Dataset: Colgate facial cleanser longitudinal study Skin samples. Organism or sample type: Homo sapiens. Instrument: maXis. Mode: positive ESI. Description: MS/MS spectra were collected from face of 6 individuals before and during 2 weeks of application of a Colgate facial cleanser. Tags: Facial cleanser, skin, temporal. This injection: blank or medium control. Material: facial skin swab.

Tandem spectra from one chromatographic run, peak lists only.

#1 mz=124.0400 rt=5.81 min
  85.9078 67
  124.0396 999

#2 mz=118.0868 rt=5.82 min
  118.0891 999
  118.1224 124

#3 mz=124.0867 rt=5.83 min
  123.0411 90
  123.9696 102
  124.0390 280
  124.0875 999

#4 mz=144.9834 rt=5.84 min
  86.0610 225
  121.9663 999
  122.0973 26
  131.9613 111
  144.9798 800

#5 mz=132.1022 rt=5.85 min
  86.0964 312
  132.1047 999

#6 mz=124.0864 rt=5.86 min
  124.0388 512
  124.0874 999

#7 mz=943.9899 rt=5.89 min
  191.0280 611
  223.0196 482
  281.2294 435
  284.1503 376
  306.8279 811
  309.3266 247
  312.1361 564
  327.8546 552
  352.9247 999
  473.1264 388
  651.1013 141
  747.0874 388
  765.1356 306
  790.0414 353
  850.9810 282
  884.4866 435

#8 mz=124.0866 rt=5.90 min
  105.9552 84
  124.0874 999

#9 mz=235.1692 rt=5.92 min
  235.0970 160
  235.1690 999

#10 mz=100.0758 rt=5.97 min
  99.0800 122
  100.0743 999
  100.1112 140

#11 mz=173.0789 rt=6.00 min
  172.1492 165
  173.0787 999

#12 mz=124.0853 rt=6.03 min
  105.9527 154
  124.0880 999

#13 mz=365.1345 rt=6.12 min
  90.9853 69
  165.1388 37
  225.0797 45
  231.0648 34
  244.1117 111
  277.7198 20
  284.8432 66
  290.0643 65
  321.1163 44
  349.2840 39
  363.1164 36
  365.1318 999

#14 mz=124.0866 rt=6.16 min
  123.0787 206
  124.0400 999
  124.0857 898

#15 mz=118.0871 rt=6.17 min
  101.0604 371
  118.0844 999

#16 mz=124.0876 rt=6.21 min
  123.9690 118
  124.0388 429
  124.0853 999
  124.1836 39

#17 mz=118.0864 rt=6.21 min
  118.0863 999
  118.1266 387

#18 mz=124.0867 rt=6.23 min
  123.9610 183
  124.0375 568
  124.0871 999

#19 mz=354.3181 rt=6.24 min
  99.0679 29
  125.1334 97
  147.0814 138
  169.1257 116
  189.1228 95
  216.1721 83
  217.1139 103
  275.2370 66
  313.2845 80
  315.2780 103
  331.3051 999
  332.2989 91
  333.2689 68
  349.2950 87
  350.3079 70
  351.3111 105
  354.3167 252

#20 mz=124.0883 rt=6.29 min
  124.0422 527
  124.0934 999

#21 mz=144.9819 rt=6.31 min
  103.9570 226
  121.9679 999
  144.9789 859

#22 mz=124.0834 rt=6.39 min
  123.0740 141
  123.9558 183
  123.9713 147
  124.0375 419
  124.0882 999

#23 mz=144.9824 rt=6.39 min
  100.1085 124
  121.9614 695
  131.9608 116
  144.9813 999

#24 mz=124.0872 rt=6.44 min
  105.9524 126
  124.0859 999

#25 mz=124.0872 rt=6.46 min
  123.9661 191
  124.0425 305
  124.0870 999
  124.3277 52

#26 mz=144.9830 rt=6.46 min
  121.9687 923
  144.9826 999

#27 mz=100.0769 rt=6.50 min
  100.0778 999
  100.1115 117

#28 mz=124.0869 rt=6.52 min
  123.0415 228
  124.0418 330
  124.0864 999

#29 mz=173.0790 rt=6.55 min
  172.1589 164
  172.9729 177
  173.0775 999

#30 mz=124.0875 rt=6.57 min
  123.9636 350
  124.0420 446
  124.0868 999

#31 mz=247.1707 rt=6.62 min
  124.0844 999
  125.0778 280
  165.1104 111
  187.0956 176
  206.0414 216
  206.1304 205
  219.9794 194

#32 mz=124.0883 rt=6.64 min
  107.0708 176
  124.0855 999

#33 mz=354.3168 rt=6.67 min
  97.1006 58
  99.0640 79
  111.0525 49
  117.0763 125
  131.0900 67
  154.0189 32
  157.0325 23
  224.0952 54
  230.1381 47
  235.0784 35
  238.0952 90
  253.2884 52
  257.2377 28
  267.2340 51
  269.0503 37
  273.2148 68
  313.2897 217
  314.3112 52
  331.3056 999
  332.3046 274
  332.3825 43
  333.3288 32
  337.1368 23
  349.3283 94
  350.3138 46
  352.3548 53

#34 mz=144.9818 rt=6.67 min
  121.9662 999
  128.0783 130
  131.9588 110
  144.9830 505

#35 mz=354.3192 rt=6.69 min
  80.9431 76
  97.0110 47
  97.0980 69
  99.0605 64
  103.0585 155
  127.0992 81
  147.0824 67
  158.0957 69
  182.1236 73
  216.1400 66
  233.1882 48
  248.2247 40
  295.2586 55
  313.2859 38
  314.2872 34
  324.3358 62
  331.2715 83
  331.3063 902
  332.3110 381
  333.3055 86
  333.4049 26
  346.9140 50
  349.3086 86
  350.3012 40
  352.3107 50
  354.3155 999

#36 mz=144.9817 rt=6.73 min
  121.9667 999
  122.9625 143
  123.0524 30
  123.9711 119
  131.9643 199
  144.9832 616

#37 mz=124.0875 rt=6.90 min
  107.0858 109
  124.0871 999

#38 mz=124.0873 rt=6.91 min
  123.9689 56
  124.0383 296
  124.0879 999

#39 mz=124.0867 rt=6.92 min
  123.0914 147
  123.9575 53
  124.0375 212
  124.0867 999

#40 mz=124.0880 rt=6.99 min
  105.9554 75
  124.0871 999

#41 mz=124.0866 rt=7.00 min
  105.9538 83
  124.0863 999

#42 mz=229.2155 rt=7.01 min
  89.0600 297
  147.9577 342
  229.2189 999

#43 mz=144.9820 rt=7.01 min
  121.9642 999
  131.9613 131
  144.9802 753

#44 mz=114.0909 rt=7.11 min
  113.0682 319
  114.0926 999

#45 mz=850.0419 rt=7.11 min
  171.1180 192
  171.9748 128
  236.9520 152
  247.9351 92
  258.8081 77
  319.9405 133
  339.9288 86
  347.9823 53
  359.9559 130
  431.9449 53
  452.9631 47
  521.0232 60
  523.9568 62
  535.8756 53
  580.5480 98
  584.9520 49
  591.5218 92
  656.0252 47
  675.9977 161
  683.2291 47
  694.0193 66
  707.3956 115
  730.4908 64
  745.3060 100
  805.5355 75
  807.9932 999
  809.0141 274
  810.0454 51

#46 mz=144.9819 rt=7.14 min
  86.0987 102
  103.9565 66
  117.9086 26
  121.9658 541
  122.0168 87
  131.9603 95
  144.9810 999

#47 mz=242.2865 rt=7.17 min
  97.1374 48
  242.2829 999

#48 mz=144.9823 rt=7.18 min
  103.9556 176
  121.9669 843
  131.9632 181
  133.9545 85
  144.9847 999

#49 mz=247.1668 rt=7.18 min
  124.0882 999
  199.9290 87
  202.2211 171
  204.9472 308
  206.1431 279
  229.1294 212

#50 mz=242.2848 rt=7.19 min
  111.0865 206
  242.2843 999

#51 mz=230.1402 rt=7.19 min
  125.9588 131
  183.1004 355
  222.9624 75
  230.1408 999
